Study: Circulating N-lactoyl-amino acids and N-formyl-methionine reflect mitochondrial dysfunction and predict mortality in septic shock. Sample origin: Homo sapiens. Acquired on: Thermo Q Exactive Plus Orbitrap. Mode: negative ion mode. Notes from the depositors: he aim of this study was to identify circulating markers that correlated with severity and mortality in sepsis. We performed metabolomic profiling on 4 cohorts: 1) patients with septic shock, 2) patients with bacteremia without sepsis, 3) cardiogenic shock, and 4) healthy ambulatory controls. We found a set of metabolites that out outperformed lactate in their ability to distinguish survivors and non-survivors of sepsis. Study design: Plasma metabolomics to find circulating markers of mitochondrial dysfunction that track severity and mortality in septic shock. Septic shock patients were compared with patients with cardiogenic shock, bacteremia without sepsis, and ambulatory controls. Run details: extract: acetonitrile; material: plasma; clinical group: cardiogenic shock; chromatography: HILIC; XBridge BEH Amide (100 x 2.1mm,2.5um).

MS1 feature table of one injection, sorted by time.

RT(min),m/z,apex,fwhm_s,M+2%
4.13,171.027,7.3e5,12,-
4.13,246.075,6.6e5,8,-
4.13,222.030,6.2e5,9,-
4.13,71.014,6.1e5,8,-
4.13,74.024,5.2e5,6,-
4.13,356.070,4.6e5,7,-
4.13,359.080,4.5e5,9,-
4.13,176.002,3.2e5,7,-
4.13,351.132,3.2e5,3,-
4.13,144.045,2.7e5,8,-
4.13,265.036,2.1e5,5,-
4.13,301.065,2.0e5,3,-
4.13,345.055,1.9e5,5,-
4.13,117.034,1.7e5,6,-
4.13,146.061,1.7e5,7,-
4.13,146.983,1.6e5,10,-
4.13,84.009,1.4e5,14,-
4.13,235.045,1.4e5,13,-
4.13,378.241,1.3e5,18,-
4.13,304.033,1.2e5,8,-
4.13,122.025,1.0e5,47,-
4.13,309.085,9.7e4,9,-
4.13,334.119,9.6e4,6,-
4.15,215.073,6.2e5,3,-
4.15,428.077,6.1e5,5,-
4.15,267.108,4.0e5,5,-
4.15,205.078,3.9e5,5,-
4.15,202.068,3.5e5,5,-
4.15,217.080,3.4e5,3,-
4.15,218.064,2.3e5,5,-
4.15,209.067,2.0e5,10,-
4.15,160.040,1.6e5,10,-
4.15,146.966,1.5e5,19,-
4.15,402.123,1.3e5,7,-
4.15,627.375,1.2e5,5,-
4.15,307.068,1.2e5,12,-
4.15,399.113,1.0e5,9,-
4.15,331.033,9.1e4,14,-
4.15,367.089,7.6e4,10,-
4.17,185.043,4.1e5,7,-
4.17,149.993,1.2e5,12,-
4.17,221.020,1.1e5,5,-
4.19,143.071,1.4e5,12,-
4.19,132.027,1.1e5,12,-
4.19,126.905,1.0e5,27,-
4.19,214.996,6.1e4,8,-
4.19,229.059,4.6e4,6,-
4.19,300.068,4.3e4,7,-
4.21,221.006,4.9e5,7,-
4.21,116.972,3.7e5,30,-
4.21,118.970,1.3e5,9,-
4.21,99.020,9.9e4,53,-
4.21,166.037,8.6e4,6,-
4.21,334.043,8.3e4,15,-
4.21,74.962,8.2e4,32,-
4.21,278.965,6.6e4,5,-
4.21,250.073,5.9e4,5,-
4.21,191.108,4.4e4,9,-
4.21,253.217,4.0e4,12,-
4.21,171.024,3.9e4,14,-
4.21,181.000,3.4e4,15,-
4.23,75.009,6.3e5,12,-
4.23,336.657,4.2e5,7,-
4.23,294.156,4.1e5,6,-
4.23,99.009,2.1e5,7,-
4.23,173.057,2.1e5,6,-
4.23,174.017,1.6e5,5,-
4.23,179.108,1.3e5,5,-
4.23,245.111,1.2e5,5,-
4.23,96.922,1.2e5,7,-
4.23,177.016,9.6e4,5,-
4.23,196.008,9.5e4,8,-
4.23,317.148,8.8e4,5,-
4.23,138.037,8.1e4,12,-
4.23,118.041,7.4e4,9,-
4.23,171.103,5.6e4,49,-
4.23,267.091,4.9e4,9,-
4.23,156.998,4.8e4,39,-
4.23,227.023,4.4e4,6,-
4.23,136.040,4.1e4,46,-
4.25,131.084,6.2e5,6,-
4.25,159.077,5.6e5,6,-
4.25,158.082,5.3e5,7,-
4.25,208.935,4.4e5,9,-
4.25,170.080,3.3e5,6,-
4.25,186.077,3.1e5,5,-
4.25,283.164,2.7e5,5,-
4.25,252.083,1.6e5,6,-
4.25,190.072,1.6e5,4,-
4.25,98.967,1.5e5,11,-
4.25,229.049,1.4e5,8,-
4.25,226.075,1.3e5,6,-
4.25,74.025,1.3e5,21,-
4.25,242.101,1.1e5,5,-
4.25,294.094,1.0e5,5,-
4.25,193.096,6.2e4,6,-
4.25,119.045,6.0e4,15,-
4.25,250.982,5.8e4,9,-
4.25,214.070,5.6e4,19,-
4.25,152.884,5.3e4,8,-
4.25,173.082,4.4e4,8,-
4.25,171.139,4.2e4,49,-
4.25,140.046,4.1e4,10,-
4.25,76.959,4.0e4,17,-
4.27,269.055,8.6e5,6,32
4.27,147.066,1.9e5,16,-
4.27,273.171,1.3e5,6,-
4.27,549.307,1.2e5,8,-
4.27,201.027,1.1e5,8,-
4.27,228.064,7.6e4,6,-
4.27,195.075,4.9e4,6,-
4.27,123.020,4.0e4,19,-
4.27,115.051,3.7e4,11,-
4.29,91.051,5.7e5,4,-
4.29,103.015,4.3e5,5,-
4.29,541.266,3.5e5,6,-
4.29,172.958,3.2e5,8,-
4.29,233.078,2.6e5,6,-
4.29,143.046,1.7e5,7,-
4.29,166.984,1.2e5,17,-
4.29,152.033,1.1e5,4,-
4.29,296.074,1.0e5,5,-
4.29,196.994,6.2e4,28,-
4.29,189.067,5.3e4,11,-
4.29,283.068,5.3e4,6,-
4.29,99.958,5.3e4,6,-
4.29,360.977,3.7e4,5,-
4.29,116.026,3.0e4,14,-
4.31,265.044,6.8e5,6,-
4.31,301.021,6.5e5,6,30
4.31,253.108,5.1e5,6,-
4.31,335.100,1.2e5,6,-
4.31,271.155,1.1e5,4,-
4.31,109.041,9.7e4,50,-
4.31,183.041,7.4e4,5,-
4.31,110.025,7.3e4,32,-
4.31,358.980,5.4e4,5,-
4.31,329.021,5.4e4,5,-
4.31,231.068,4.1e4,13,-
4.31,106.986,3.6e4,12,-
4.31,104.007,3.0e4,7,-
4.33,487.132,4.3e5,5,-
4.33,306.058,3.6e5,6,-
4.33,325.066,2.9e5,7,-
4.33,509.114,2.6e5,5,-
4.33,244.060,1.6e5,7,-
4.33,327.024,1.5e5,5,-
4.33,227.129,1.3e5,14,-
4.33,328.040,1.3e5,7,-
4.33,407.069,1.0e5,6,-
4.33,383.024,1.0e5,7,-
4.33,347.047,1.0e5,6,-
4.33,279.039,9.5e4,6,-
4.33,235.040,9.4e4,5,-
4.33,220.976,8.9e4,5,-
4.33,327.045,8.0e4,6,-
4.33,360.999,5.2e4,5,-
4.33,271.032,4.4e4,8,-
4.33,108.020,2.9e4,29,-
4.35,427.086,3.9e5,5,-
4.35,175.018,2.8e5,4,-
4.35,149.045,2.2e5,4,-
4.35,449.068,1.8e5,5,-
4.35,384.080,1.6e5,5,-
4.35,242.972,1.1e5,8,-
4.35,446.980,7.7e4,6,-
4.35,298.933,5.7e4,10,-
4.35,325.096,5.5e4,12,-
4.35,234.976,4.9e4,49,-
4.37,140.010,7.3e5,8,-
4.37,389.022,3.1e5,7,-
4.37,240.975,3.1e5,8,-
4.37,139.026,3.0e5,8,-
4.37,184.013,2.4e5,8,-
4.37,97.005,2.3e5,8,-
4.37,96.021,2.3e5,8,-
4.37,254.080,2.2e5,5,-
4.37,204.998,1.6e5,7,-
4.37,265.019,1.5e5,8,-
4.37,244.083,7.4e4,5,-
4.37,367.039,7.0e4,6,-
4.37,122.025,6.5e4,41,-
4.37,300.952,6.2e4,7,-
4.37,267.994,5.5e4,6,-
4.37,363.105,5.4e4,7,-
4.37,322.978,5.4e4,7,-
4.37,369.004,4.9e4,10,-
4.37,471.024,4.6e4,5,-
4.37,203.093,4.4e4,7,-
4.37,344.959,4.1e4,20,-
4.37,186.987,3.8e4,5,-
4.37,429.025,3.6e4,10,-
4.37,219.066,3.2e4,7,-
4.39,146.046,6.0e5,5,-
4.39,267.074,2.7e5,6,-
4.39,220.063,1.3e5,10,-
4.39,244.094,1.2e5,7,-
4.39,217.053,1.0e5,11,-
4.39,347.023,7.1e4,8,-
4.39,613.360,5.8e4,6,-
